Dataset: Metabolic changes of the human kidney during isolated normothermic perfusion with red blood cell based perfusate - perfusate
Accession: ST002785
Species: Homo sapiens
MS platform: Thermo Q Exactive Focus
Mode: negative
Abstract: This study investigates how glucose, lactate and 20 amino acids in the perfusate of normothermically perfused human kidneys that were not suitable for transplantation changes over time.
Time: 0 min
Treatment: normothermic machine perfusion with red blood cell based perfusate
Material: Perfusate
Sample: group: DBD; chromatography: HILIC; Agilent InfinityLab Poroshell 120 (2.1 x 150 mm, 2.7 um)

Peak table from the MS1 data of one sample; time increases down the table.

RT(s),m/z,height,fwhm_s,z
1019,119.070,5.2e4,16,-
1019,122.025,3.8e4,113,-
1020,140.986,8.8e4,18,-
1021,76.970,7.2e4,11,-
1021,374.865,3.4e4,10,-
1022,130.060,3.8e4,3,-
1022,78.958,1.4e5,2,-
1024,250.145,5.3e4,356,-
1025,115.007,1.9e5,35,-
1025,175.017,1.5e5,13,-
1025,119.069,5.7e4,14,-
1025,78.958,1.6e5,12,-
1027,119.001,5.4e4,5,-
1028,78.958,1.6e5,9,-
1028,125.900,3.2e4,19,-
1028,228.008,3.4e4,9,-
1029,130.060,3.4e4,9,-
1030,174.893,1.2e5,2,-
1030,76.970,5.8e4,1,-
1030,90.028,4.7e4,231,-
1030,118.999,4.6e4,5,-
1032,78.958,1.7e5,7,-
1032,103.040,1.4e5,411,-
1032,175.019,1.4e5,8,-
1032,119.069,5.8e4,4,-
1033,174.892,9.3e4,3,-
1033,174.899,4.1e4,4,-
1033,76.970,6.0e4,6,-
1035,119.000,5.4e4,11,-
1036,174.892,1.1e5,5,-
1037,125.900,3.2e4,10,-
1037,130.060,3.3e4,8,-
1040,78.958,1.5e5,8,-
1040,76.970,6.0e4,5,-
1041,174.895,1.4e5,12,-
1041,119.001,5.5e4,5,-
1042,119.070,5.6e4,4,-
1043,387.997,3.9e4,85,-
1043,78.958,1.7e5,9,-
1043,130.060,3.6e4,7,-
1044,76.970,6.4e4,5,-
1045,174.899,4.6e4,11,-
1047,119.069,5.2e4,6,-
1048,174.893,1.4e5,6,-
1048,119.000,5.4e4,8,-
1048,78.958,1.5e5,8,-
1048,119.001,4.3e4,2,-
1049,78.958,1.5e5,5,-
1050,174.895,1.4e5,2,-
1050,175.020,1.1e5,2,-
1052,119.069,5.6e4,6,-
1053,78.958,1.6e5,5,-
1053,174.893,1.3e5,2,-
1053,76.970,6.2e4,4,-
1053,115.007,1.8e5,16,-
1056,174.894,1.4e5,4,-
1056,119.000,5.2e4,2,-
1057,78.958,1.5e5,4,-
1058,175.020,1.2e5,3,-
1058,148.973,3.9e4,25,-
1059,105.019,1.6e5,370,-
1060,119.001,5.6e4,4,-
1060,171.102,1.7e5,513,-
1061,78.958,1.4e5,7,-
1061,175.018,1.4e5,2,-
1062,76.970,7.0e4,12,-
1063,174.893,1.2e5,6,-
1063,174.907,3.1e4,10,-
1064,118.999,5.4e4,4,-
1064,78.958,1.6e5,4,-
1065,175.018,1.3e5,4,-
1065,119.069,5.7e4,4,-
1065,115.007,1.9e5,32,-
1066,138.019,6.5e4,382,-
1067,236.971,4.0e4,34,-
1067,151.040,4.0e4,384,-
1068,174.895,1.4e5,7,-
1068,119.001,5.0e4,4,-
1068,78.958,1.4e5,7,-
1068,156.894,3.1e4,9,-
1070,175.017,1.3e5,2,-
1070,174.893,1.0e5,2,-
1070,76.970,6.7e4,8,-
1071,78.959,8.4e4,2,-
1072,175.018,1.4e5,3,-
1074,118.999,5.0e4,6,-
1074,175.020,9.2e4,1,-
1074,130.060,3.5e4,30,-
1075,119.069,5.6e4,3,-
1076,174.894,1.3e5,3,-
1076,130.060,3.2e4,4,-
1078,76.970,5.7e4,4,-
1079,174.895,1.3e5,10,-
1079,119.000,5.4e4,3,-
1081,78.958,1.5e5,19,-
1082,175.019,1.2e5,3,-
1082,174.893,1.1e5,2,-
1082,118.999,4.8e4,2,-
1085,119.000,5.6e4,5,-
1086,78.959,1.5e5,12,-
1087,175.019,1.3e5,10,-
1088,119.070,5.7e4,6,-
1089,125.900,3.1e4,5,-
1090,360.958,8.7e4,177,-
1090,228.008,3.1e4,20,-
1091,133.014,5.2e4,69,-
1093,185.118,3.4e4,107,-
1094,78.958,1.2e5,9,-
1095,140.986,1.0e5,61,-
1095,174.895,1.2e5,13,-
1095,335.848,4.8e4,81,-
1095,130.060,3.5e4,26,-
1095,434.832,3.3e4,53,-
1095,125.900,3.1e4,14,-
1096,119.068,4.7e4,3,-
1097,119.070,5.3e4,3,-
1098,119.001,5.2e4,3,-
1098,78.958,1.3e5,38,-
1100,143.071,8.8e4,367,-
1100,118.999,5.2e4,8,-
1102,92.034,2.7e5,167,-
1102,175.017,1.1e5,8,-
1103,174.898,6.5e4,4,-
1103,156.895,3.0e4,2,-
1103,115.007,1.8e5,12,-
1103,76.970,7.1e4,24,-
1104,245.015,1.1e5,300,-
1106,78.959,9.7e4,13,-
1107,174.894,1.0e5,3,-
1107,76.970,6.2e4,1,-
1107,202.035,3.5e4,136,-
1112,76.970,7.2e4,7,-
1112,173.072,5.9e4,458,-
1112,130.060,3.7e4,50,-
1114,334.848,2.7e5,108,-
1114,156.005,1.9e5,488,-
1114,151.061,5.4e4,248,-
1114,266.908,3.9e4,51,-
1114,78.959,6.8e4,27,-
1114,122.033,3.2e4,59,-
1114,119.070,5.3e4,3,-
1115,175.020,8.2e4,3,-
1115,174.895,9.0e4,5,-
1115,76.970,7.8e4,2,-
1116,140.986,1.1e5,20,-
1116,76.970,8.8e4,1,-
1117,148.973,3.7e4,82,-
1118,384.903,3.4e4,11,-
1119,118.999,5.1e4,8,-
1119,125.900,3.4e4,5,-
1121,76.970,8.9e4,8,-
1121,353.858,6.4e4,54,-
1121,122.025,3.5e4,14,-
1121,258.877,3.3e4,61,-
1122,306.926,3.3e4,46,-
1122,156.012,6.2e4,406,-
1123,175.020,6.6e4,5,-
1123,120.035,1.5e5,426,-
1123,412.826,4.9e4,45,-
1123,430.836,6.6e4,53,-
1124,174.899,3.6e4,8,-
1125,136.991,7.1e4,217,-
1125,228.004,1.1e5,297,-
1125,467.047,4.0e4,37,-
1125,349.098,8.8e4,318,-
1125,408.888,8.5e4,48,-
1125,344.997,3.7e4,49,-
1126,118.999,5.5e4,6,-
1126,332.083,1.7e5,435,-
1126,348.103,1.4e5,453,-
1126,174.895,7.6e4,10,-
1126,342.947,4.2e4,127,-
1126,125.900,3.1e4,7,-
1127,372.867,3.9e4,42,-
1127,125.900,3.9e4,4,-
1129,253.933,9.8e4,49,-
1130,76.970,8.7e4,5,-
1130,122.024,3.2e4,5,-
1131,157.005,1.2e5,415,-
1131,140.986,1.1e5,20,-
1131,428.910,4.3e4,38,-
1131,125.900,3.6e4,5,-
1131,313.900,3.9e4,48,-
1131,314.897,3.7e4,23,-
1132,294.890,1.2e5,52,1
1132,294.993,1.2e5,56,-
1132,235.922,1.0e5,53,-
1132,331.910,8.0e4,41,-
1132,114.936,4.3e4,152,-
1132,343.994,2.9e5,58,-
1132,254.930,7.4e4,48,-
1132,368.943,6.5e4,45,-
1132,324.937,6.5e4,80,-
1132,298.894,4.1e4,31,-
1133,390.877,5.6e4,41,-
1133,356.907,4.1e4,44,-
1133,175.020,5.9e4,11,-
1133,236.920,7.8e4,50,-
1133,158.951,3.5e4,3,-
1134,174.896,6.3e4,8,-
1134,119.001,5.5e4,11,-
1134,168.980,1.5e5,346,-
1135,76.970,7.8e4,3,-
1135,254.938,4.0e4,56,-
1136,125.900,3.2e4,3,-
1136,293.997,3.3e4,44,-
1138,125.900,3.1e4,2,-
1138,167.983,2.2e5,356,-
1138,119.070,5.4e4,15,-
1139,167.987,4.9e4,241,-
1140,175.019,4.4e4,3,-
1140,125.900,3.7e4,7,-
1141,350.861,4.0e4,69,-
1143,79.956,3.0e4,3,-
1143,78.958,6.9e4,9,-
1144,76.970,9.9e4,11,-
1144,388.893,4.3e4,53,-
1145,96.960,8.8e4,53,-
1145,78.958,4.8e4,9,-
1146,125.900,4.5e4,12,-
1146,139.007,4.1e4,57,-
1146,188.059,4.0e4,139,-
1146,190.035,4.0e4,54,-
1146,110.975,3.7e4,57,-
1146,96.976,3.1e4,54,-
1147,79.956,3.2e4,3,-
1147,316.044,1.3e5,59,-
1147,118.999,5.1e4,9,-
1148,286.916,3.7e4,53,-
1148,288.949,3.4e4,47,-
1150,119.070,4.9e4,4,-
1151,265.147,7.7e4,80,-
1151,112.955,4.2e4,83,-
1152,163.024,3.5e4,43,-
1152,119.000,4.9e4,3,-
1152,174.894,3.5e4,12,-
1153,285.919,7.6e4,72,-
1154,96.977,1.3e5,75,-
1155,125.900,3.8e4,5,-
1155,273.883,1.5e5,212,-
1155,76.970,1.0e5,9,-
1157,158.952,7.4e4,43,-
1158,125.900,3.6e4,3,-
1159,78.959,3.9e4,12,-
1160,174.899,4.9e4,78,-
1160,76.970,1.0e5,4,-
1160,213.963,4.5e4,74,-
1161,197.903,4.9e4,77,-
1161,125.900,4.0e4,7,-
1161,158.126,3.3e4,46,-
1161,184.994,1.2e5,329,1
1162,196.910,1.1e5,169,-
1162,292.086,1.1e5,57,1
1162,236.929,7.1e4,56,-
1164,148.973,3.8e4,42,-
1164,290.077,3.6e4,43,-
1165,125.900,3.5e4,6,-
1167,289.104,2.8e5,65,-
1167,119.070,4.5e4,8,-
1169,96.977,1.3e5,16,-
1170,272.063,1.2e5,88,-
1170,270.888,4.9e4,67,-
1170,290.107,4.5e4,42,-
1170,270.062,4.1e4,49,-
1170,79.956,3.6e4,4,-
1170,248.988,3.3e4,9,-
1171,125.900,4.5e4,5,-
1171,424.077,4.5e4,106,-
1172,119.001,4.8e4,12,-
1175,125.900,4.1e4,8,-
1177,79.956,3.3e4,9,-
1178,119.001,4.3e4,3,-
1179,76.970,1.2e5,7,-
1180,167.057,2.0e5,259,-
1180,168.050,1.6e5,241,-
1180,140.986,7.6e4,14,-
1180,119.069,4.5e4,11,-
1181,186.077,8.7e4,126,-
1182,125.900,4.1e4,5,-
1182,288.082,1.2e5,103,-
1184,232.979,1.5e5,146,-
1184,615.174,9.0e4,103,-
1184,119.001,4.4e4,2,-
1184,125.900,3.9e4,4,-
1184,76.970,1.1e5,4,-
1184,79.956,3.7e4,8,-
1186,118.999,4.3e4,7,-
1188,436.059,1.1e5,148,-
1188,119.070,3.8e4,4,-
1189,76.970,1.2e5,3,-
1189,119.001,4.2e4,13,-
1190,140.986,6.7e4,5,-
1190,76.970,1.3e5,6,-
1191,555.153,2.4e5,157,-
1191,96.977,1.5e5,29,-
1191,368.081,1.2e5,144,-
1191,154.947,1.2e5,164,-
1192,147.946,4.5e4,255,-
1192,348.934,3.7e4,73,-
1193,125.900,4.1e4,10,-
1194,229.119,6.2e4,91,-
1196,119.070,3.4e4,7,-
1197,125.900,4.5e4,4,-
1197,96.985,4.2e4,183,-
1198,364.055,9.3e4,188,-
1199,125.900,3.8e4,5,-
1200,157.976,6.0e4,213,-
1200,248.989,4.2e4,49,-
1201,76.970,1.2e5,7,-
1202,140.986,6.1e4,8,-
1202,249.986,4.0e4,58,-
1203,119.000,4.1e4,16,-
1203,79.956,3.2e4,6,-
1203,220.971,6.2e4,89,-
1204,96.977,1.4e5,8,-
1205,173.957,1.0e5,158,-
1205,232.924,3.2e4,129,-
1207,76.970,1.4e5,11,-
1208,557.150,4.4e4,110,-
1208,125.900,3.9e4,7,-
1210,119.001,3.4e4,2,-
1210,119.070,3.5e4,9,-
1210,125.900,3.6e4,2,-
1210,79.956,3.4e4,7,-
1211,140.986,5.9e4,7,-
1213,76.970,1.3e5,2,-
1214,210.931,8.6e4,109,-
1214,125.900,4.1e4,18,-
1214,556.155,6.7e4,129,-
1215,292.114,4.2e4,64,-
1215,96.977,1.5e5,3,-
1215,79.956,3.3e4,4,-
1217,208.934,2.2e5,110,-
1217,76.970,1.2e5,3,-
1217,236.953,9.8e4,107,-
1217,237.949,1.3e5,91,-
1217,151.026,1.1e5,153,-
1217,244.961,7.6e4,188,-
1218,76.970,1.3e5,4,-
1219,117.004,1.6e5,78,-
1221,96.977,1.5e5,5,-
1221,100.985,1.5e5,251,-
1222,125.900,3.5e4,3,-
1224,76.970,1.4e5,3,-
1224,96.977,1.4e5,3,-
1224,95.980,2.5e5,296,-
1225,119.069,3.5e4,5,-
1228,140.986,5.3e4,15,-
1229,96.977,1.5e5,5,-
1229,304.078,4.5e4,90,-
1229,76.970,1.3e5,4,-
1229,119.000,3.4e4,5,-
1231,96.977,1.4e5,4,-
1232,140.986,5.2e4,14,-
1232,119.000,3.5e4,5,-
1233,125.900,3.8e4,6,-
1233,119.069,3.4e4,3,-
1235,125.900,3.6e4,2,-
1235,96.977,1.5e5,3,-
1235,214.022,3.9e4,94,-
1237,76.970,1.4e5,14,-
1237,125.900,4.0e4,10,-
1239,313.930,5.1e4,110,-
1240,96.977,1.5e5,4,-
1243,119.070,3.2e4,9,-
1246,96.977,1.4e5,4,-
1246,119.000,3.2e4,2,-
1247,144.975,6.6e4,239,-
1248,370.060,1.5e5,202,-
1248,76.970,1.4e5,5,-
1250,96.977,1.4e5,4,-
1253,125.900,3.6e4,9,-
1254,96.977,1.4e5,5,-
1254,237.871,4.7e4,110,-
1256,140.986,5.1e4,21,-
1257,125.900,3.6e4,15,-
1259,159.894,3.6e4,187,-
1259,577.135,3.3e4,110,-
1259,160.892,3.8e4,187,-
1260,96.977,1.5e5,9,-
1261,238.870,4.6e4,120,-
1262,76.970,1.4e5,20,-
1262,153.992,4.2e4,225,-
1265,308.060,1.1e5,205,-
1265,140.986,4.5e4,15,-
1266,143.915,1.2e5,218,-
1267,96.977,1.4e5,2,-
1268,96.977,1.4e5,4,-
1269,240.870,6.2e4,150,-
1270,234.872,4.2e4,132,-
1270,98.967,6.1e4,190,-
1271,125.900,3.7e4,8,-
1274,96.977,1.6e5,3,-
1276,96.977,1.2e5,2,-
1278,76.970,1.5e5,17,-
1280,96.977,1.4e5,2,-
1280,156.895,3.2e4,164,-
1281,162.893,5.6e4,196,-
1281,125.900,3.3e4,8,-
1282,96.977,1.4e5,4,-
